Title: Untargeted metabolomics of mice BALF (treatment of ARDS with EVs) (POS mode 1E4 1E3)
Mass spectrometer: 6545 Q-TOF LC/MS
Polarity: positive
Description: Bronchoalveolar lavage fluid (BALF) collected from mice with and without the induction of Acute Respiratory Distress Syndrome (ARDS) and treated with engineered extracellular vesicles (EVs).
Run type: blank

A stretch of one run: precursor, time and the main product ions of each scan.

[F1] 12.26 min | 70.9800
#1 [70.981, 999]
#2 [71.013, 35]
#3 [71.048, 442]
#4 [71.059, 261]
#5 [71.082, 18]
#6 [71.413, 36]

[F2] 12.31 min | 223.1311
#1 [58.067, 129]
#2 [69.068, 267]
#3 [84.959, 725]
#4 [88.951, 129]
#5 [144.963, 276]
#6 [146.961, 231]
#7 [158.897, 220]
#8 [158.963, 237]
#9 [162.906, 163]
#10 [169.009, 138]
#11 [173.007, 277]
#12 [174.945, 199]
#13 [190.978, 226]
#14 [191.102, 167]
#15 [204.981, 170]
#16 [205.030, 223]
#17 [205.063, 118]
#18 [223.129, 999]

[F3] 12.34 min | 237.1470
#1 [55.052, 156]
#2 [84.960, 655]
#3 [122.986, 181]
#4 [129.052, 271]
#5 [172.982, 365]
#6 [173.045, 304]
#7 [186.902, 228]
#8 [190.943, 480]
#9 [192.937, 306]
#10 [197.950, 160]
#11 [204.887, 322]
#12 [204.980, 273]
#13 [205.063, 281]
#14 [218.933, 999]
#15 [219.023, 158]
#16 [222.117, 492]
#17 [222.136, 190]
#18 [237.147, 344]

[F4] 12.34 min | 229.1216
#1 [109.101, 709]
#2 [150.973, 488]
#3 [165.975, 359]
#4 [192.883, 119]
#5 [211.007, 328]
#6 [220.254, 85]
#7 [229.125, 999]

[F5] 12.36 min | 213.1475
#1 [67.055, 87]
#2 [82.945, 151]
#3 [84.934, 43]
#4 [84.961, 374]
#5 [101.079, 143]
#6 [102.094, 122]
#7 [118.946, 206]
#8 [122.990, 68]
#9 [134.943, 137]
#10 [134.971, 332]
#11 [135.005, 35]
#12 [150.960, 49]
#13 [167.861, 146]
#14 [177.026, 52]
#15 [183.008, 160]
#16 [184.858, 129]
#17 [194.911, 88]
#18 [213.145, 999]

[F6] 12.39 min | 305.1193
#1 [82.073, 130]
#2 [84.960, 152]
#3 [151.110, 155]
#4 [159.936, 73]
#5 [164.870, 168]
#6 [208.928, 112]
#7 [210.924, 113]
#8 [219.100, 86]
#9 [221.004, 126]
#10 [221.049, 169]
#11 [241.209, 170]
#12 [242.976, 204]
#13 [247.861, 131]
#14 [251.899, 158]
#15 [259.073, 199]
#16 [273.112, 123]
#17 [287.144, 106]
#18 [305.120, 999]

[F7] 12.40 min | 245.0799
#1 [71.048, 504]
#2 [84.958, 734]
#3 [96.937, 737]
#4 [114.952, 999]
#5 [115.011, 32]
#6 [115.036, 397]
#7 [143.035, 400]
#8 [143.073, 43]
#9 [159.115, 317]
#10 [162.912, 296]
#11 [183.015, 383]
#12 [188.941, 235]
#13 [189.061, 83]
#14 [189.090, 44]
#15 [208.925, 362]
#16 [226.905, 107]
#17 [227.038, 270]

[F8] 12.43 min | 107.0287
#1 [70.981, 7]
#2 [74.932, 349]
#3 [77.017, 176]
#4 [86.950, 12]
#5 [86.960, 9]
#6 [89.017, 27]
#7 [93.015, 34]
#8 [97.956, 67]
#9 [107.029, 999]

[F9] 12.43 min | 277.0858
#1 [84.960, 999]
#2 [121.030, 490]
#3 [142.910, 442]
#4 [170.094, 314]
#5 [189.042, 222]
#6 [205.103, 222]
#7 [209.102, 195]
#8 [212.925, 224]
#9 [226.907, 500]
#10 [227.037, 233]
#11 [227.054, 184]
#12 [227.097, 304]
#13 [227.906, 211]
#14 [230.086, 309]
#15 [245.038, 346]
#16 [245.105, 318]
#17 [258.892, 193]
#18 [258.969, 174]

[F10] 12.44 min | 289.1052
#1 [84.956, 231]
#2 [88.953, 153]
#3 [90.976, 224]
#4 [99.081, 207]
#5 [109.102, 134]
#6 [142.006, 188]
#7 [142.078, 214]
#8 [153.060, 243]
#9 [159.117, 208]
#10 [180.911, 257]
#11 [188.924, 309]
#12 [213.916, 126]
#13 [224.918, 141]
#14 [226.898, 160]
#15 [236.893, 190]
#16 [245.105, 156]
#17 [245.226, 330]
#18 [289.104, 999]

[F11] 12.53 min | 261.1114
#1 [108.992, 371]
#2 [113.027, 999]
#3 [117.002, 105]
#4 [141.092, 110]
#5 [160.993, 448]
#6 [172.046, 423]
#7 [180.913, 340]
#8 [193.102, 92]
#9 [211.002, 321]
#10 [215.132, 51]
#11 [217.053, 973]
#12 [222.909, 173]
#13 [228.974, 29]
#14 [244.236, 415]
#15 [244.269, 67]
#16 [261.111, 737]

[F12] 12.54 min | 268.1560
#1 [55.055, 573]
#2 [81.947, 194]
#3 [87.981, 553]
#4 [88.976, 382]
#5 [124.044, 802]
#6 [136.073, 184]
#7 [183.108, 419]
#8 [185.973, 382]
#9 [207.135, 837]
#10 [214.938, 215]
#11 [215.965, 492]
#12 [218.937, 999]
#13 [224.078, 186]
#14 [225.077, 325]
#15 [236.160, 291]
#16 [236.936, 308]
#17 [247.972, 406]
#18 [250.949, 253]

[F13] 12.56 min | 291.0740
#1 [68.983, 31]
#2 [84.959, 117]
#3 [129.020, 121]
#4 [145.008, 44]
#5 [150.099, 31]
#6 [173.010, 75]
#7 [176.945, 49]
#8 [194.941, 81]
#9 [196.940, 107]
#10 [216.998, 999]
#11 [227.047, 31]
#12 [227.095, 71]
#13 [232.923, 32]
#14 [240.919, 31]
#15 [245.107, 41]
#16 [249.185, 84]
#17 [259.028, 68]
#18 [291.074, 65]

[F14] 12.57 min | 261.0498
#1 [59.047, 285]
#2 [68.982, 562]
#3 [74.930, 900]
#4 [116.999, 332]
#5 [157.089, 999]
#6 [187.013, 354]
#7 [187.108, 386]
#8 [196.857, 295]
#9 [196.983, 309]
#10 [197.008, 366]
#11 [199.023, 702]
#12 [204.978, 476]
#13 [214.226, 484]
#14 [216.188, 244]
#15 [217.055, 937]
#16 [242.881, 321]
#17 [243.074, 252]
#18 [243.102, 635]

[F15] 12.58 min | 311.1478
#1 [84.961, 150]
#2 [100.113, 262]
#3 [129.033, 122]
#4 [179.040, 126]
#5 [197.056, 107]
#6 [216.936, 161]
#7 [217.055, 199]
#8 [223.096, 155]
#9 [232.914, 209]
#10 [232.971, 188]
#11 [237.139, 195]
#12 [248.941, 122]
#13 [260.947, 413]
#14 [261.047, 262]
#15 [278.926, 133]
#16 [279.155, 253]
#17 [293.170, 120]
#18 [311.148, 999]

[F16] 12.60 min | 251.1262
#1 [56.966, 256]
#2 [64.995, 262]
#3 [136.930, 609]
#4 [140.983, 999]
#5 [141.006, 122]
#6 [142.984, 581]
#7 [149.027, 236]
#8 [160.975, 441]
#9 [163.110, 213]
#10 [183.032, 279]
#11 [186.910, 647]
#12 [188.970, 158]
#13 [200.946, 191]
#14 [204.900, 221]
#15 [214.943, 169]
#16 [232.917, 174]
#17 [232.986, 455]
#18 [233.026, 311]

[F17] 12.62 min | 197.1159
#1 [55.054, 168]
#2 [83.011, 584]
#3 [90.975, 491]
#4 [102.972, 487]
#5 [103.027, 633]
#6 [117.026, 200]
#7 [121.006, 999]
#8 [121.098, 423]
#9 [133.022, 273]
#10 [134.971, 479]
#11 [138.915, 316]
#12 [146.956, 253]
#13 [150.957, 545]
#14 [151.914, 208]
#15 [164.942, 359]
#16 [165.011, 641]
#17 [178.958, 365]
#18 [179.067, 637]

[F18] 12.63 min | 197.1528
#1 [57.069, 253]
#2 [84.961, 187]
#3 [88.953, 261]
#4 [97.063, 121]
#5 [121.003, 228]
#6 [123.082, 123]
#7 [134.966, 33]
#8 [137.917, 469]
#9 [137.944, 63]
#10 [147.956, 107]
#11 [149.898, 81]
#12 [151.041, 165]
#13 [164.970, 403]
#14 [167.007, 199]
#15 [178.909, 83]
#16 [178.975, 390]
#17 [179.025, 204]
#18 [197.152, 999]

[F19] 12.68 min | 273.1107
#1 [67.054, 806]
#2 [97.099, 289]
#3 [143.073, 844]
#4 [143.095, 108]
#5 [147.034, 621]
#6 [164.872, 580]
#7 [166.884, 80]
#8 [178.893, 999]
#9 [178.925, 78]
#10 [192.970, 331]
#11 [197.155, 473]
#12 [212.971, 541]
#13 [222.974, 380]
#14 [240.891, 323]
#15 [254.974, 254]
#16 [260.852, 405]
#17 [273.111, 427]

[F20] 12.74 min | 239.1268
#1 [59.050, 587]
#2 [84.957, 999]
#3 [86.945, 419]
#4 [105.032, 676]
#5 [123.045, 377]
#6 [147.080, 844]
#7 [150.968, 100]
#8 [153.102, 212]
#9 [160.928, 373]
#10 [163.075, 450]
#11 [174.953, 533]
#12 [181.081, 893]
#13 [188.930, 490]
#14 [188.944, 406]
#15 [192.962, 760]
#16 [206.883, 788]
#17 [221.100, 447]
#18 [239.129, 385]

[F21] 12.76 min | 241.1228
#1 [176.984, 30]
#2 [208.946, 11]
#3 [209.117, 55]
#4 [224.170, 14]
#5 [224.942, 56]
#6 [241.120, 999]

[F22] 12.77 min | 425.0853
#1 [164.051, 358]
#2 [191.110, 946]
#3 [195.062, 260]
#4 [215.035, 306]
#5 [223.090, 531]
#6 [230.914, 508]
#7 [237.074, 292]
#8 [264.914, 285]
#9 [307.145, 372]
#10 [318.882, 277]
#11 [337.023, 274]
#12 [375.133, 304]
#13 [379.866, 258]
#14 [382.044, 326]
#15 [393.163, 324]
#16 [406.242, 298]
#17 [407.160, 297]
#18 [425.091, 999]

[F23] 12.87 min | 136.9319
#1 [60.937, 107]
#2 [81.071, 60]
#3 [90.951, 128]
#4 [104.943, 151]
#5 [106.941, 107]
#6 [106.994, 68]
#7 [108.941, 67]
#8 [108.963, 9]
#9 [108.984, 53]
#10 [109.100, 31]
#11 [119.009, 297]
#12 [127.933, 76]
#13 [127.967, 195]
#14 [129.985, 249]
#15 [136.931, 999]

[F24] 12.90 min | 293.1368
#1 [71.046, 94]
#2 [87.983, 115]
#3 [90.978, 81]
#4 [183.995, 75]
#5 [189.063, 100]
#6 [191.045, 84]
#7 [201.038, 71]
#8 [218.129, 229]
#9 [225.088, 90]
#10 [237.111, 125]
#11 [242.920, 165]
#12 [256.930, 93]
#13 [257.952, 74]
#14 [260.967, 97]
#15 [261.082, 317]
#16 [266.933, 62]
#17 [274.911, 62]
#18 [293.140, 999]

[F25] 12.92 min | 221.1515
#1 [68.982, 513]
#2 [84.961, 917]
#3 [90.976, 858]
#4 [116.976, 220]
#5 [118.921, 371]
#6 [121.063, 457]
#7 [129.008, 120]
#8 [152.901, 503]
#9 [153.021, 421]
#10 [156.960, 204]
#11 [165.021, 156]
#12 [174.966, 199]
#13 [177.929, 646]
#14 [182.906, 221]
#15 [188.916, 999]
#16 [189.018, 269]
#17 [194.935, 106]
#18 [221.155, 889]

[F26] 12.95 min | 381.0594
#1 [74.930, 786]
#2 [95.085, 572]
#3 [127.109, 349]
#4 [169.083, 733]
#5 [177.164, 475]
#6 [233.097, 640]
#7 [237.008, 350]
#8 [259.102, 483]
#9 [299.115, 414]
#10 [305.794, 392]
#11 [316.862, 632]
#12 [321.163, 528]
#13 [321.199, 523]
#14 [325.177, 309]
#15 [337.054, 999]
#16 [348.986, 508]
#17 [349.195, 622]
#18 [362.257, 428]

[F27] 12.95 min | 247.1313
#1 [64.977, 249]
#2 [75.065, 371]
#3 [136.932, 303]
#4 [140.916, 999]
#5 [144.998, 113]
#6 [150.972, 131]
#7 [160.993, 240]
#8 [162.934, 259]
#9 [170.927, 629]
#10 [172.862, 94]
#11 [180.805, 92]
#12 [185.013, 238]
#13 [189.023, 168]
#14 [214.920, 866]
#15 [215.919, 313]
#16 [229.090, 222]
#17 [229.235, 132]
#18 [247.133, 141]

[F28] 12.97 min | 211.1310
#1 [71.049, 157]
#2 [81.068, 88]
#3 [84.960, 553]
#4 [95.015, 209]
#5 [95.052, 153]
#6 [117.024, 197]
#7 [131.026, 314]
#8 [141.054, 247]
#9 [145.097, 136]
#10 [146.957, 314]
#11 [160.984, 190]
#12 [162.947, 154]
#13 [164.981, 110]
#14 [174.957, 175]
#15 [178.959, 493]
#16 [179.029, 279]
#17 [192.937, 999]
#18 [211.130, 380]

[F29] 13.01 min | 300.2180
#1 [102.950, 153]
#2 [110.035, 302]
#3 [110.098, 843]
#4 [110.122, 92]
#5 [113.977, 173]
#6 [154.027, 428]
#7 [173.132, 396]
#8 [219.872, 137]
#9 [231.896, 246]
#10 [236.928, 445]
#11 [245.878, 999]
#12 [250.905, 574]
#13 [253.935, 694]
#14 [253.972, 57]
#15 [255.151, 129]
#16 [265.112, 81]
#17 [283.265, 336]
#18 [298.688, 238]

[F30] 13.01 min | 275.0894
#1 [84.960, 776]
#2 [112.970, 466]
#3 [123.037, 432]
#4 [142.998, 492]
#5 [145.064, 800]
#6 [148.115, 542]
#7 [167.012, 406]
#8 [197.082, 441]
#9 [197.893, 808]
#10 [199.036, 449]
#11 [201.039, 337]
#12 [210.833, 730]
#13 [210.946, 713]
#14 [210.999, 464]
#15 [215.899, 999]
#16 [219.032, 422]
#17 [228.913, 887]
#18 [243.012, 374]
